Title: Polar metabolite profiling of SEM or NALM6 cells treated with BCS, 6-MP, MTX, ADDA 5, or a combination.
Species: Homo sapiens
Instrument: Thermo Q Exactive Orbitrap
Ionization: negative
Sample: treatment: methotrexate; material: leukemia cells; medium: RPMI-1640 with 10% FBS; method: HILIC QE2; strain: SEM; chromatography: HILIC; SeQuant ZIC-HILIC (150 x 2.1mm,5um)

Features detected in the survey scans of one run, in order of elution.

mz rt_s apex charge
245.078 444 3.1e5 -
158.047 444 3.0e5 -
124.042 444 2.9e5 -
225.053 444 2.8e5 -
179.047 444 2.8e5 -
320.063 444 2.8e5 -
88.004 444 2.8e5 -
170.047 444 2.8e5 -
88.988 444 2.8e5 -
258.062 444 2.7e5 -
317.052 444 2.5e5 -
169.063 444 2.5e5 -
122.087 444 2.5e5 -
131.000 444 2.5e5 -
245.031 444 2.4e5 -
447.090 444 2.4e5 -
131.025 444 2.3e5 -
319.068 444 2.3e5 -
161.047 444 2.3e5 -
73.030 444 2.3e5 -
139.024 444 2.3e5 -
174.042 444 2.2e5 -
74.025 444 2.2e5 -
227.068 444 2.2e5 -
192.031 444 2.1e5 -
139.990 444 2.1e5 -
211.073 444 2.1e5 -
366.971 444 2.1e5 -
244.047 444 2.1e5 -
125.037 444 2.1e5 -
170.011 444 2.0e5 -
492.068 445 5.2e5 -
319.988 445 3.6e5 -
315.017 445 2.8e5 -
405.029 445 2.2e5 -
318.047 445 2.0e5 -
290.033 446 2.9e5 -
406.993 446 2.5e5 1
228.997 447 1.3e6 -
126.907 447 4.2e5 -
